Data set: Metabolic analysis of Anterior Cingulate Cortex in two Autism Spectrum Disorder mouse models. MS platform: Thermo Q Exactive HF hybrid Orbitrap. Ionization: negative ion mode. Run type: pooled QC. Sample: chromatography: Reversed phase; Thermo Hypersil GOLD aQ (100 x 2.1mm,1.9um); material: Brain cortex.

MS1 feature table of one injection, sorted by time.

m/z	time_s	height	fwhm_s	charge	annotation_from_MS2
331.948	69	1.3e6	3	-
133.015	69	5.9e7	5	1	C4H5O5-
259.023	69	1.9e7	4	1
196.895	69	4.7e6	3	-
344.040	69	3.1e6	3	-
371.071	69	2.9e6	3	1
289.033	69	2.2e6	3	1	C7H14O10P-
293.991	69	1.3e6	3	-
191.020	70	4.3e7	7	1	Citric acid, C6H8O7 [M-H]-
176.936	70	1.1e7	3	-
115.004	70	1.1e7	7	1
168.991	70	9.9e6	3	1
294.000	70	7.7e6	3	-
229.012	70	7.3e6	3	1	C5H10O8P-
111.009	70	3.4e6	3	1
173.010	70	3.0e6	4	1
329.061	70	2.9e6	3	-
266.968	70	2.6e6	3	-
357.000	70	2.4e6	3	-
343.077	70	2.1e6	3	-
288.950	70	1.5e6	3	-
391.977	70	1.3e6	3	-
289.116	70	1.3e6	5	-
175.038	70	1.2e6	5	-
174.041	70	4.3e8	5	1
130.051	70	2.2e7	4	1
194.947	70	1.2e7	3	-
140.012	70	1.1e7	5	-
216.929	70	8.1e6	3	-
114.020	70	6.9e6	5	-
314.906	70	6.0e6	3	-
266.005	70	5.7e6	4	-
251.990	70	5.3e6	4	1
156.031	70	3.9e6	5	1	C6H6NO4-
237.989	70	3.1e6	3	-
244.023	70	2.6e6	4	-
330.880	70	2.6e6	3	-
336.888	70	2.2e6	3	-
309.974	70	2.1e6	3	-
198.918	70	2.1e6	3	-
259.971	70	1.9e6	4	1
352.862	70	1.8e6	3	-
357.948	70	1.6e6	3	1
412.883	70	1.6e6	3	-
146.046	71	1.5e8	5	1	C5H9NO4 [M-H]-
132.031	71	1.3e8	4	1	C4H6NO4-
178.973	71	4.2e6	4	-
232.903	71	3.9e6	4	-
129.020	71	3.7e6	6	1
168.028	71	3.7e6	5	1
242.080	71	3.6e6	5	1
301.066	71	3.2e6	4	1
425.082	71	2.7e6	5	1
281.979	71	2.7e6	3	-
280.036	71	2.3e6	4	-
267.964	71	2.1e6	4	-
287.050	71	1.9e6	4	-
303.961	71	1.8e6	3	-
315.082	71	1.7e6	4	-
317.040	71	1.6e6	3	-
341.944	71	1.5e6	3	-
287.987	71	1.3e6	3	-
128.036	72	1.6e7	5	1	C5H6NO3-
243.967	72	6.5e6	4	-
168.044	72	4.4e6	5	1	C4H11NO4P-
221.985	72	2.7e6	7	-
154.929	72	2.7e6	4	-
188.057	72	2.0e6	5	-	N-acetyl-dl-glutamic acid, C7H11NO5 [M-H]-
379.900	72	1.5e6	4	-
321.038	72	1.4e6	3	-
363.926	72	1.3e6	3	-
179.057	73	3.0e7	6	1
215.033	73	2.3e7	4	1
239.078	73	1.5e7	6	1
134.895	73	1.2e7	3	-
259.941	73	4.7e6	5	-
147.030	73	4.3e6	5	1
136.892	73	3.5e6	3	-
225.062	73	2.8e6	6	1
293.043	73	2.6e6	5	-
279.027	73	2.6e6	5	-
249.023	73	2.5e6	4	-	C4H13N2O6S2-
309.017	73	2.4e6	4	-
161.046	73	1.9e6	5	-
295.002	73	1.9e6	5	-
204.005	73	1.9e6	3	-
307.074	73	1.4e6	4	-
170.903	73	1.4e6	4	-
124.008	73	1.8e8	5	1
175.025	73	8.5e7	3	1	C6H7O6-
286.979	73	9.8e6	3	-
271.005	73	9.4e6	4	1	C4H12N2NaO6S2-
135.030	73	7.9e6	4	1
181.967	73	6.4e6	3	-
197.940	73	3.7e6	4	-
104.036	73	2.7e6	6	-
131.047	73	2.1e6	5	-
183.963	73	2.0e6	3	-
165.041	73	1.7e6	5	-
406.938	73	1.5e6	4	-
199.937	73	1.5e6	4	-
288.975	73	1.4e6	3	-
145.062	74	7.2e7	5	1
102.056	74	1.0e7	6	1
127.052	74	4.8e6	5	1
142.999	74	4.0e6	3	-
308.100	74	3.3e6	5	1
203.021	74	2.6e6	4	-
208.985	74	1.7e6	5	-
218.995	74	1.7e6	4	-
124.992	74	1.2e6	4	-
118.051	75	4.6e6	4	-
206.011	75	2.5e6	7	-
292.059	75	2.4e6	4	1
308.033	75	2.4e6	4	-
184.060	75	1.9e6	7	-
243.039	75	1.8e6	6	1
269.089	76	7.2e6	4	1
257.076	76	6.6e6	4	1
236.022	76	6.0e6	4	-
251.996	76	5.5e6	4	-
273.050	76	3.8e6	4	-	C6H14N2O8P-
230.065	76	3.6e6	4	-
227.066	76	3.1e6	7	1
146.984	76	2.9e6	4	-
216.049	76	1.9e6	4	-
271.104	76	1.5e6	5	-
246.039	76	1.4e6	4	-	C5H13NO8P-
162.958	76	1.4e6	4	-
224.958	76	1.3e6	4	-
201.039	77	7.4e7	4	1
217.013	77	2.6e7	4	1
171.028	77	1.6e7	5	1
187.002	77	5.5e6	4	1
157.012	77	2.0e6	4	-
214.070	77	2.0e6	4	-
200.055	77	1.8e6	6	-
130.063	78	2.2e7	4	1
242.076	78	1.9e7	4	1
258.050	78	1.2e7	4	1
310.115	78	2.6e6	6	1
293.034	78	2.5e6	4	1
298.114	78	2.0e6	4	-
314.088	78	2.0e6	4	-
277.059	78	1.8e6	4	1
265.996	78	1.4e6	4	-
212.066	79	2.1e7	5	1
299.088	79	1.8e7	4	1
283.114	79	1.6e7	4	1
228.040	79	1.4e7	5	1
198.050	79	3.2e6	5	-	C5H9N3NaO4-
240.050	79	2.9e6	4	-
452.140	79	2.4e6	4	-
112.052	79	2.3e6	11	-
214.024	79	2.2e6	5	-
154.063	79	2.0e6	7	1
468.114	79	2.0e6	4	-
310.043	79	1.9e6	6	1
189.058	79	1.8e6	4	-
256.024	79	1.7e6	4	-
381.092	79	1.7e6	4	-
397.065	79	1.4e6	4	-
479.069	79	1.3e6	4	1
294.069	79	1.3e6	5	-
128.036	80	5.6e7	4	1	C5H6NO3-
114.056	80	1.2e7	4	1
210.039	80	5.7e6	4	1
297.061	80	5.4e6	4	-
281.087	80	4.7e6	4	-
226.013	80	3.1e6	4	1
408.020	80	1.7e6	6	1
196.060	81	2.1e6	4	1
173.010	82	2.3e6	6	1
167.022	82	1.8e6	4	-	Uric acid, C5H4N4O3 [M-H]-
129.020	82	2.3e6	5	1
222.099	82	2.0e6	4	1
142.999	82	1.5e6	5	-
130.051	82	1.2e6	4	-
141.017	84	4.8e7	14	1
156.991	84	2.8e7	12	1
116.072	84	1.1e7	9	1
127.002	84	4.5e6	11	1
336.972	84	4.1e6	8	1
238.995	84	3.6e6	8	1
198.075	84	3.4e6	7	1
320.998	84	3.2e6	9	1
223.021	84	2.9e6	9	1
214.049	84	2.4e6	8	1	C5H13NO6P-
434.949	84	2.2e6	8	1
418.975	84	2.2e6	8	1
352.946	84	2.1e6	8	1
254.968	84	1.4e6	9	1
305.024	84	1.2e6	9	1
142.976	85	2.6e6	10	1
145.099	88	1.6e6	28	-
333.951	88	1.6e6	18	-
317.977	89	1.7e6	18	-
332.954	89	1.5e6	17	-
115.921	92	5.9e6	30	1
130.945	92	1.4e6	6	-
